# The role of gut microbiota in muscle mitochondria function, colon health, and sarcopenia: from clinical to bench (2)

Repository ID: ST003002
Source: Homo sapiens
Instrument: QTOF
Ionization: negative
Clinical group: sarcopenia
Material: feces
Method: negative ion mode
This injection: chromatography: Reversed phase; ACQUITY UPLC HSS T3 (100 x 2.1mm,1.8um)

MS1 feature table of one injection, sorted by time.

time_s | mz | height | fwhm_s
66 | 983.989 | 2.9e2 | 5
67 | 370.098 | 1.4e3 | 3
67 | 503.116 | 1.2e3 | 4
67 | 143.035 | 1.0e3 | 4
67 | 523.132 | 1.0e3 | 3
67 | 497.117 | 9.8e2 | 2
67 | 356.146 | 9.1e2 | 2
67 | 97.961 | 9.1e2 | 7
67 | 460.130 | 9.0e2 | 3
67 | 293.087 | 8.1e2 | 3
67 | 462.145 | 7.3e2 | 2
67 | 548.145 | 7.2e2 | 3
67 | 425.167 | 7.1e2 | 3
67 | 435.123 | 5.7e2 | 3
67 | 405.070 | 5.5e2 | 2
67 | 296.062 | 4.9e2 | 2
67 | 125.025 | 4.3e2 | 4
67 | 431.095 | 3.6e2 | 6
67 | 683.180 | 3.6e2 | 2
67 | 692.187 | 3.3e2 | 2
67 | 202.071 | 2.8e2 | 3
67 | 495.102 | 1.2e3 | 3
67 | 467.138 | 1.2e3 | 4
67 | 183.015 | 1.1e3 | 2
67 | 228.099 | 1.1e3 | 3
67 | 170.046 | 1.1e3 | 2
67 | 277.092 | 1.0e3 | 2
67 | 352.088 | 9.7e2 | 3
67 | 82.954 | 9.3e2 | 3
67 | 289.140 | 9.2e2 | 2
67 | 148.043 | 8.9e2 | 2
67 | 415.171 | 8.4e2 | 3
67 | 727.158 | 8.0e2 | 2
67 | 343.079 | 7.9e2 | 5
67 | 372.113 | 7.9e2 | 3
67 | 191.055 | 7.9e2 | 3
67 | 286.093 | 7.9e2 | 5
67 | 321.081 | 7.3e2 | 3
67 | 155.035 | 7.1e2 | 4
67 | 201.046 | 7.0e2 | 3
67 | 745.169 | 7.0e2 | 2
67 | 235.081 | 7.0e2 | 3
67 | 485.149 | 6.8e2 | 3
67 | 449.130 | 6.7e2 | 3
67 | 314.139 | 6.5e2 | 2
67 | 325.069 | 6.4e2 | 4
67 | 179.057 | 6.4e2 | 3
67 | 133.051 | 5.9e2 | 2
67 | 505.118 | 5.9e2 | 3
67 | 411.110 | 5.8e2 | 3
67 | 81.954 | 5.7e2 | 14
67 | 217.119 | 5.4e2 | 2
67 | 177.040 | 5.2e2 | 5
67 | 263.077 | 5.2e2 | 2
67 | 301.103 | 5.1e2 | 2
67 | 256.093 | 5.0e2 | 2
67 | 359.123 | 4.8e2 | 2
67 | 300.119 | 4.7e2 | 6
67 | 387.061 | 4.5e2 | 2
67 | 126.057 | 4.4e2 | 2
67 | 71.014 | 4.4e2 | 2
67 | 629.190 | 4.3e2 | 2
67 | 532.148 | 4.2e2 | 3
67 | 437.129 | 3.9e2 | 2
67 | 499.125 | 3.5e2 | 2
67 | 201.124 | 3.4e2 | 2
67 | 138.056 | 3.2e2 | 2
67 | 119.036 | 3.2e2 | 3
68 | 215.056 | 1.3e3 | 5
68 | 245.114 | 1.2e3 | 5
68 | 100.077 | 1.1e3 | 3
68 | 307.103 | 1.0e3 | 1
68 | 101.025 | 1.0e3 | 3
68 | 205.071 | 9.3e2 | 3
68 | 275.077 | 7.8e2 | 4
68 | 259.082 | 7.4e2 | 6
68 | 289.092 | 7.4e2 | 6
68 | 442.119 | 5.6e2 | 8
68 | 458.113 | 5.5e2 | 3
68 | 521.127 | 5.5e2 | 3
68 | 257.067 | 5.5e2 | 5
68 | 127.040 | 5.3e2 | 3
68 | 339.091 | 4.8e2 | 6
68 | 291.072 | 4.3e2 | 2
68 | 160.062 | 4.1e2 | 2
68 | 272.080 | 4.1e2 | 5
68 | 379.124 | 3.8e2 | 7
68 | 455.137 | 3.6e2 | 3
68 | 485.107 | 3.5e2 | 5
68 | 330.047 | 5.9e2 | 3
68 | 527.160 | 5.8e2 | 6
68 | 292.104 | 5.7e2 | 4
68 | 73.030 | 4.5e2 | 10
68 | 271.082 | 4.3e2 | 22
68 | 365.108 | 4.3e2 | 4
68 | 154.052 | 3.8e2 | 2
68 | 83.014 | 3.5e2 | 3
68 | 171.031 | 3.4e2 | 3
68 | 399.149 | 2.7e2 | 2
69 | 169.018 | 1.1e3 | 3
69 | 238.079 | 7.5e2 | 5
69 | 281.036 | 5.5e2 | 3
69 | 273.061 | 5.1e2 | 10
69 | 190.018 | 4.4e2 | 4
69 | 109.029 | 2.5e2 | 5
69 | 245.067 | 6.8e2 | 8
69 | 317.097 | 4.7e2 | 3
70 | 200.056 | 6.8e2 | 6
70 | 244.077 | 6.5e2 | 3
70 | 269.914 | 3.2e2 | 3
71 | 288.068 | 1.0e3 | 4
71 | 169.050 | 5.3e2 | 4
71 | 173.082 | 4.8e2 | 2
71 | 229.071 | 4.2e2 | 4
71 | 186.077 | 1.1e3 | 3
72 | 131.035 | 1.3e3 | 8
72 | 203.056 | 6.5e2 | 11
72 | 190.072 | 5.2e2 | 5
72 | 378.918 | 4.1e2 | 21
72 | 231.135 | 3.8e2 | 6
73 | 408.096 | 4.3e2 | 3
73 | 353.146 | 4.1e2 | 2
73 | 216.909 | 3.8e2 | 4
73 | 99.046 | 3.0e2 | 2
73 | 159.066 | 4.8e2 | 6
74 | 116.018 | 1.0e3 | 4
74 | 552.204 | 8.9e2 | 4
74 | 232.028 | 7.2e2 | 2
74 | 128.017 | 6.2e2 | 3
74 | 285.880 | 5.7e2 | 5
74 | 199.061 | 4.4e2 | 5
74 | 256.960 | 4.1e2 | 4
74 | 650.173 | 3.2e2 | 2
74 | 230.067 | 3.0e2 | 6
74 | 236.067 | 8.4e2 | 5
74 | 164.058 | 5.9e2 | 4
74 | 271.924 | 3.8e2 | 3
74 | 296.007 | 3.6e2 | 2
74 | 291.983 | 3.5e2 | 2
74 | 261.053 | 2.7e2 | 2
75 | 99.009 | 1.2e3 | 5
75 | 127.871 | 7.9e2 | 33
75 | 238.073 | 7.8e2 | 4
75 | 240.993 | 7.8e2 | 4
75 | 147.067 | 7.4e2 | 9
75 | 265.078 | 4.0e2 | 2
75 | 221.987 | 3.6e2 | 3
75 | 129.020 | 2.7e2 | 4
75 | 125.874 | 1.1e3 | 36
75 | 241.884 | 1.1e3 | 5
75 | 197.068 | 5.7e2 | 6
75 | 194.083 | 5.6e2 | 3
75 | 120.038 | 4.8e2 | 4
75 | 325.941 | 4.7e2 | 3
75 | 192.078 | 4.5e2 | 5
76 | 279.858 | 7.4e2 | 5
76 | 259.130 | 7.0e2 | 9
76 | 277.860 | 6.5e2 | 4
76 | 377.192 | 3.8e2 | 4
76 | 151.887 | 3.0e2 | 6
76 | 129.056 | 3.0e2 | 4
77 | 254.069 | 6.6e2 | 4
77 | 243.882 | 6.2e2 | 6
77 | 330.068 | 8.2e2 | 4
77 | 365.043 | 7.3e2 | 3
77 | 303.050 | 7.0e2 | 4
77 | 387.023 | 3.7e2 | 2
77 | 116.928 | 3.6e2 | 7
78 | 135.031 | 1.3e3 | 4
78 | 214.018 | 7.8e2 | 4
78 | 391.936 | 3.4e2 | 3
78 | 108.021 | 3.3e2 | 2
78 | 345.079 | 4.0e2 | 3
78 | 380.053 | 3.9e2 | 3
78 | 201.124 | 3.9e2 | 4
78 | 125.035 | 3.4e2 | 2
78 | 305.047 | 2.8e2 | 4
78 | 346.064 | 2.6e2 | 2
79 | 285.071 | 4.8e2 | 6
79 | 244.076 | 6.5e2 | 5
79 | 173.045 | 4.1e2 | 14
79 | 291.988 | 3.3e2 | 4
80 | 288.069 | 8.2e2 | 3
80 | 150.042 | 4.3e2 | 3
80 | 303.071 | 6.7e2 | 9
80 | 269.067 | 4.7e2 | 29
80 | 340.150 | 3.9e2 | 2
80 | 351.075 | 3.8e2 | 2
81 | 169.051 | 3.5e2 | 4
81 | 241.071 | 3.0e2 | 2
81 | 130.944 | 2.8e2 | 4
81 | 447.917 | 7.3e2 | 6
82 | 159.030 | 4.2e2 | 5
82 | 429.982 | 3.3e2 | 6
82 | 449.915 | 6.4e2 | 12
82 | 385.045 | 5.8e2 | 7
82 | 387.187 | 4.4e2 | 5
82 | 347.097 | 4.2e2 | 8
82 | 223.841 | 3.5e2 | 5
83 | 201.834 | 3.3e2 | 12
83 | 111.046 | 2.7e2 | 3
83 | 251.057 | 2.7e2 | 3
83 | 185.055 | 6.4e2 | 4
83 | 88.989 | 3.7e2 | 12
84 | 210.901 | 3.3e2 | 8
84 | 193.816 | 3.2e2 | 6
84 | 384.934 | 3.2e2 | 12
85 | 176.837 | 8.7e2 | 64
85 | 130.944 | 3.5e2 | 7
85 | 102.057 | 3.2e2 | 5
85 | 201.802 | 6.3e2 | 30
85 | 144.066 | 6.1e2 | 6
85 | 103.040 | 5.1e2 | 7
85 | 224.827 | 4.8e2 | 33
85 | 116.018 | 4.0e2 | 5
85 | 129.056 | 3.6e2 | 11
86 | 215.140 | 6.6e2 | 8
86 | 177.845 | 5.2e2 | 26
86 | 178.834 | 1.0e3 | 39
86 | 125.036 | 7.8e2 | 5
86 | 251.078 | 6.8e2 | 5
86 | 530.136 | 3.2e2 | 5
87 | 115.041 | 5.2e2 | 7
87 | 349.113 | 4.4e2 | 4
87 | 227.904 | 4.0e2 | 16
87 | 114.056 | 4.0e2 | 5
87 | 89.025 | 3.6e2 | 3
87 | 124.891 | 3.4e2 | 4
87 | 393.893 | 3.2e2 | 9
87 | 159.066 | 8.1e2 | 5
87 | 158.082 | 3.4e2 | 4
88 | 116.929 | 4.2e2 | 24
88 | 223.845 | 4.0e2 | 7
88 | 145.863 | 2.9e2 | 4
88 | 103.921 | 8.0e2 | 68
88 | 203.076 | 3.8e2 | 5
89 | 196.048 | 1.3e3 | 6
89 | 495.168 | 7.1e2 | 7
89 | 179.841 | 4.9e2 | 40
89 | 201.889 | 3.6e2 | 6
89 | 184.886 | 3.0e2 | 11
89 | 411.941 | 1.3e3 | 5
89 | 164.836 | 1.1e3 | 165
89 | 153.042 | 6.5e2 | 4
89 | 413.939 | 6.2e2 | 6
89 | 468.149 | 4.4e2 | 4
89 | 167.882 | 2.9e2 | 5
90 | 255.135 | 6.1e2 | 3
90 | 307.103 | 4.0e2 | 4
90 | 324.057 | 3.8e2 | 3
90 | 243.896 | 3.3e2 | 9
90 | 197.903 | 3.1e2 | 19
91 | 449.129 | 3.3e2 | 5
91 | 186.856 | 3.0e2 | 7
92 | 255.858 | 6.1e2 | 5
92 | 378.918 | 3.5e2 | 14
92 | 275.906 | 7.6e2 | 6
92 | 331.960 | 6.4e2 | 4
92 | 202.861 | 6.2e2 | 5
92 | 295.983 | 4.5e2 | 2
92 | 219.881 | 4.2e2 | 3
92 | 309.912 | 4.2e2 | 3
92 | 387.187 | 3.6e2 | 6
92 | 311.874 | 3.4e2 | 3
92 | 242.907 | 3.0e2 | 4
93 | 271.939 | 9.0e2 | 3
93 | 307.915 | 6.7e2 | 4
93 | 182.897 | 3.9e2 | 4
93 | 158.847 | 3.3e2 | 4
93 | 253.861 | 1.4e3 | 5
93 | 239.931 | 1.1e3 | 6
93 | 200.863 | 1.0e3 | 5
93 | 263.975 | 5.9e2 | 5
93 | 384.934 | 4.5e2 | 39
93 | 278.882 | 3.1e2 | 3
94 | 151.026 | 1.2e3 | 6
94 | 138.056 | 8.7e2 | 9
94 | 277.905 | 4.6e2 | 5
94 | 241.927 | 4.6e2 | 4
94 | 130.944 | 3.5e2 | 15
94 | 981.015 | 3.3e2 | 14
95 | 189.040 | 9.8e2 | 7
95 | 381.035 | 6.6e2 | 5
95 | 185.056 | 4.6e2 | 5
95 | 217.118 | 3.2e2 | 4
95 | 431.117 | 3.1e2 | 3
95 | 85.031 | 2.7e2 | 4
95 | 122.894 | 1.1e3 | 56
96 | 170.884 | 6.0e2 | 21
96 | 197.032 | 5.0e2 | 4
96 | 108.046 | 4.2e2 | 6
96 | 177.022 | 1.4e3 | 8
97 | 183.030 | 3.9e2 | 5
97 | 145.862 | 3.0e2 | 15
97 | 265.912 | 3.0e2 | 4
97 | 180.830 | 2.6e2 | 5
97 | 267.073 | 4.4e2 | 8
97 | 192.958 | 3.5e2 | 17
97 | 167.882 | 2.7e2 | 5
98 | 217.029 | 5.2e2 | 4
98 | 223.843 | 4.5e2 | 13
98 | 269.067 | 4.0e2 | 7
98 | 210.900 | 3.6e2 | 12
98 | 175.062 | 2.9e2 | 3
98 | 162.806 | 2.7e2 | 4
99 | 249.978 | 1.4e3 | 63
99 | 222.952 | 3.2e2 | 19
99 | 512.124 | 3.2e2 | 9
99 | 124.891 | 3.0e2 | 5
99 | 158.847 | 3.0e2 | 5
99 | 243.895 | 3.8e2 | 5
99 | 115.041 | 3.4e2 | 5
100 | 189.957 | 1.2e3 | 56
100 | 226.072 | 3.3e2 | 7
100 | 239.067 | 6.4e2 | 4
100 | 165.913 | 4.9e2 | 61
100 | 201.889 | 4.2e2 | 10
101 | 222.830 | 5.3e2 | 38
101 | 258.145 | 3.9e2 | 4
101 | 141.017 | 3.4e2 | 14
101 | 254.067 | 3.4e2 | 5
101 | 269.114 | 6.1e2 | 4
101 | 387.140 | 6.1e2 | 9
102 | 215.104 | 4.9e2 | 3
102 | 134.047 | 6.4e2 | 3
102 | 264.051 | 4.9e2 | 10
103 | 250.984 | 6.0e2 | 5
103 | 181.052 | 3.8e2 | 7
103 | 201.834 | 3.2e2 | 11
103 | 282.919 | 3.0e2 | 4
103 | 295.870 | 7.6e2 | 5
103 | 144.066 | 7.6e2 | 6
103 | 239.103 | 3.6e2 | 7
104 | 69.035 | 9.9e2 | 4
104 | 153.018 | 5.9e2 | 5
104 | 281.913 | 4.7e2 | 4
104 | 231.978 | 4.6e2 | 4
104 | 195.053 | 4.4e2 | 2
104 | 220.930 | 4.3e2 | 2
104 | 216.012 | 4.0e2 | 3
104 | 261.978 | 3.2e2 | 2
104 | 185.962 | 2.7e2 | 2
104 | 201.124 | 5.8e2 | 5
104 | 266.950 | 4.0e2 | 3
104 | 379.124 | 2.7e2 | 2
105 | 323.925 | 6.3e2 | 3
105 | 161.046 | 4.0e2 | 14
105 | 244.046 | 7.0e2 | 6
105 | 140.035 | 5.6e2 | 5
105 | 325.068 | 5.0e2 | 8
105 | 231.135 | 4.0e2 | 4
105 | 469.109 | 2.7e2 | 8
106 | 89.025 | 3.7e2 | 9
106 | 101.025 | 3.2e2 | 17
106 | 117.056 | 6.6e2 | 6
106 | 197.068 | 5.5e2 | 3
106 | 151.039 | 4.3e2 | 2
106 | 133.015 | 2.8e2 | 8
107 | 517.212 | 5.0e2 | 12
107 | 495.168 | 3.2e2 | 9
107 | 173.045 | 2.9e2 | 4
107 | 493.166 | 8.1e2 | 11
108 | 368.082 | 4.2e2 | 10
108 | 217.071 | 3.6e2 | 3
108 | 424.109 | 3.4e2 | 9
108 | 520.187 | 7.8e2 | 7
108 | 257.067 | 5.3e2 | 9
108 | 291.988 | 4.7e2 | 46
109 | 284.021 | 5.3e2 | 3
109 | 103.055 | 4.5e2 | 3
109 | 249.049 | 4.4e2 | 2
109 | 222.029 | 4.3e2 | 2
109 | 246.074 | 2.7e2 | 3
109 | 143.071 | 4.7e2 | 3
109 | 202.072 | 4.6e2 | 6
109 | 271.082 | 3.9e2 | 26
109 | 254.976 | 3.1e2 | 2
110 | 217.029 | 4.4e2 | 3
111 | 303.071 | 1.0e3 | 6
111 | 190.062 | 8.9e2 | 5
111 | 512.124 | 3.4e2 | 7
111 | 177.845 | 3.3e2 | 10
111 | 124.891 | 2.9e2 | 12
112 | 175.062 | 1.3e3 | 5
112 | 108.021 | 7.9e2 | 3
112 | 115.040 | 5.2e2 | 26
112 | 117.056 | 4.7e2 | 4
112 | 130.943 | 3.4e2 | 9
112 | 593.170 | 3.2e2 | 9
113 | 173.082 | 9.6e2 | 3
113 | 241.082 | 8.6e2 | 3
113 | 277.060 | 4.7e2 | 2
113 | 187.108 | 7.3e2 | 6
113 | 361.113 | 4.7e2 | 12
113 | 123.045 | 3.5e2 | 6
113 | 426.124 | 3.1e2 | 4
113 | 210.900 | 3.0e2 | 5
114 | 211.025 | 1.1e3 | 6
114 | 259.129 | 5.6e2 | 5
114 | 227.020 | 5.5e2 | 4
